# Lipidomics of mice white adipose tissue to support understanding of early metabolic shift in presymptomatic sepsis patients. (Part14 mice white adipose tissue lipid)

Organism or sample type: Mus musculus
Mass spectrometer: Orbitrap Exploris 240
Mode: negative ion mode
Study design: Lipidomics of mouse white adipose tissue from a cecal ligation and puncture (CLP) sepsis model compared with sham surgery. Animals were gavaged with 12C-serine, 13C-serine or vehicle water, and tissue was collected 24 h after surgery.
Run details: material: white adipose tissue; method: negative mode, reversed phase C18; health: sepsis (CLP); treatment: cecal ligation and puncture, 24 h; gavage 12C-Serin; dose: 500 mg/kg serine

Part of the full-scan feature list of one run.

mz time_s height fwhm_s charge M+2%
444.165 184 2.0e5 3 - -
441.252 184 1.9e5 5 - -
583.476 184 1.8e5 3 - -
322.887 184 1.7e5 7 - -
319.889 184 1.7e5 3 - -
411.119 184 1.6e5 3 - -
641.494 184 1.6e5 3 - -
786.353 184 1.6e5 5 1 -
403.163 184 1.5e5 4 - -
556.252 184 1.4e5 5 - -
418.165 184 1.4e5 3 - -
232.932 184 1.4e5 3 - -
524.849 184 1.3e5 7 - -
439.195 184 1.3e5 4 - -
309.101 184 1.3e5 4 - -
391.887 184 1.2e5 4 - -
373.240 184 1.2e5 4 - -
812.356 184 1.2e5 3 - -
242.898 184 1.2e5 6 - -
976.723 184 1.1e5 5 - -
590.171 184 1.0e5 5 - -
418.894 184 9.8e4 9 - -
700.063 184 9.7e4 6 - -
792.370 184 9.5e4 4 1 -
383.103 184 9.4e4 6 - -
419.120 184 9.4e4 4 - -
797.054 184 9.3e4 5 - -
247.983 184 9.3e4 5 - -
481.242 184 9.0e4 3 - -
866.629 184 7.1e5 3 1 29
610.390 184 6.9e5 5 1 13
837.676 184 6.1e5 3 1 22
636.337 184 5.3e5 5 1 66
461.215 184 4.8e5 4 - -
450.184 184 4.1e5 6 1 33
670.449 184 3.6e5 3 - -
599.447 184 3.5e5 4 1 -
205.988 184 3.4e5 5 - -
644.105 184 3.1e5 5 - -
671.450 184 3.0e5 4 - -
417.117 184 2.8e5 5 - -
745.227 184 2.7e5 5 - -
1123.944 184 2.5e5 4 1 72
434.872 184 2.5e5 15 - -
319.231 184 2.1e5 4 - -
263.852 184 2.1e5 5 - -
1076.864 184 1.9e5 3 1 -
414.118 184 1.9e5 5 - -
766.487 184 1.7e5 5 1 -
308.907 184 1.7e5 9 - -
570.846 184 1.7e5 14 - -
388.874 184 1.6e5 13 - -
725.383 184 1.5e5 4 - -
841.310 184 1.5e5 4 - -
881.684 184 1.5e5 3 - -
743.229 184 1.4e5 5 - -
265.849 184 1.4e5 5 - -
592.400 184 1.4e5 5 - -
307.856 184 1.4e5 6 - -
485.279 184 1.4e5 5 - -
433.219 184 1.4e5 5 - -
675.425 184 1.3e5 3 - -
400.155 184 1.3e5 5 - -
489.829 184 1.2e5 39 - -
654.400 184 1.2e5 3 - -
923.328 184 1.1e5 5 - -
308.936 184 1.1e5 6 - -
444.148 184 1.1e5 6 - -
254.957 184 1.1e5 7 - -
346.018 184 1.0e5 6 - -
413.117 184 9.8e4 5 - -
233.930 184 9.8e4 7 - -
318.852 184 9.6e4 7 - -
547.058 184 9.2e4 4 - -
547.093 184 9.1e4 3 - -
275.906 184 8.9e4 7 - -
239.949 185 6.6e5 7 - -
231.918 185 5.9e5 6 - -
225.897 185 5.7e5 7 - -
646.366 185 5.6e5 4 1 31
217.866 185 5.5e5 7 - -
221.842 185 4.8e5 8 - -
414.079 185 4.4e5 6 1 -
384.161 185 3.6e5 8 1 -
207.837 185 3.4e5 9 - -
747.225 185 2.6e5 5 - -
241.946 185 2.2e5 6 - -
856.601 185 1.6e5 4 - -
660.418 185 1.5e5 4 - -
209.834 185 1.5e5 7 - -
576.863 185 1.3e5 8 - -
602.121 185 1.3e5 3 - -
781.081 185 1.3e5 7 - -
719.110 185 1.2e5 5 - -
391.134 185 1.2e5 6 - -
667.097 185 1.2e5 5 - -
861.356 185 1.1e5 5 - -
223.839 185 1.1e5 7 - -
515.106 185 1.0e5 3 - -
352.854 185 1.0e5 9 - -
353.163 185 9.8e4 5 - -
272.959 185 9.6e4 7 - -
202.940 185 9.4e4 5 - -
244.895 185 9.2e4 9 - -
219.845 186 7.4e5 7 - -
712.372 186 2.3e5 7 1 65
239.903 186 2.2e5 4 - -
227.894 186 2.1e5 6 - -
257.819 186 1.8e5 7 - -
255.822 186 1.7e5 8 - -
486.114 186 1.4e5 7 - -
381.105 186 1.3e5 7 - -
565.148 186 1.2e5 6 - -
391.096 186 1.0e5 6 - -
739.232 186 9.1e4 5 - -
595.100 188 6.2e5 3 - -
655.068 188 2.0e5 3 1 -
745.119 188 3.4e5 4 1 58
225.025 188 1.0e5 3 - -
310.931 189 4.0e5 15 - -
415.115 189 1.8e5 8 - -
1004.405 189 1.3e5 5 - -
772.453 190 7.2e5 3 1 -
632.180 190 4.7e5 5 1 -
759.539 190 2.6e5 5 1 -
648.153 190 1.9e5 5 - -
616.205 190 1.7e5 5 - -
456.301 190 1.4e5 5 - -
378.857 190 1.3e5 14 - -
803.251 190 1.3e5 6 - -
271.228 190 1.2e5 5 - -
384.874 190 1.2e5 7 - -
780.521 190 7.4e5 4 1 -
397.226 190 6.0e5 5 - -
729.454 190 5.6e5 5 1 -
445.275 190 5.5e5 6 1 -
319.231 190 4.3e5 5 - -
1469.180 190 3.6e5 4 - -
540.163 190 3.4e5 7 - -
201.071 190 3.2e5 4 - -
203.074 190 3.1e5 5 - -
936.418 190 3.0e5 5 1 -
965.704 190 2.9e5 5 - -
541.257 190 2.9e5 6 - -
508.281 190 2.8e5 3 - -
441.253 190 2.5e5 5 - -
321.210 190 2.5e5 4 - -
884.404 190 2.5e5 4 - -
394.891 190 2.3e5 3 3 -
761.437 190 2.3e5 5 - -
426.171 190 2.2e5 7 - -
806.461 190 2.1e5 5 1 -
525.186 190 2.0e5 6 - -
411.206 190 1.9e5 5 - -
446.905 190 1.9e5 5 - -
763.435 190 1.8e5 5 - -
226.966 190 1.8e5 8 - -
729.492 190 1.7e5 5 - -
316.887 190 1.7e5 7 - -
693.113 190 1.6e5 6 - -
390.871 190 1.6e5 5 - -
485.279 190 1.6e5 5 - -
227.491 190 1.6e5 5 - -
603.228 190 1.5e5 5 - -
731.065 190 1.5e5 5 - -
531.185 190 1.5e5 6 - -
326.904 190 1.4e5 5 - -
305.917 190 1.4e5 5 - -
514.832 190 1.4e5 3 - -
959.449 190 1.4e5 3 - -
750.473 190 1.3e5 4 - -
431.174 190 1.3e5 5 - -
716.143 190 1.3e5 5 - -
248.960 190 1.2e5 19 - -
319.889 190 1.2e5 6 - -
514.893 190 1.1e5 6 - -
337.206 191 6.8e5 5 - -
457.297 191 6.2e5 5 1 -
493.202 191 6.1e5 5 - -
570.211 191 5.9e5 6 1 -
468.183 191 5.8e5 3 - -
381.231 191 4.8e5 4 - -
523.252 191 4.7e5 5 - -
377.273 191 4.4e5 5 1 -
457.226 191 4.3e5 5 1 -
739.566 191 4.2e5 5 1 -
700.169 191 4.1e5 5 - -
868.431 191 3.5e5 5 1 -
429.179 191 3.3e5 5 - -
427.178 191 3.1e5 4 - -
764.436 191 3.1e5 5 - -
706.185 191 2.8e5 4 - -
768.155 191 2.2e5 5 - -
309.153 191 2.1e5 3 - -
425.257 191 2.0e5 5 - -
759.501 191 2.0e5 5 - -
446.845 191 1.8e5 6 - -
362.875 191 1.8e5 5 - -
853.553 191 1.7e5 3 - -
974.723 191 1.7e5 5 - -
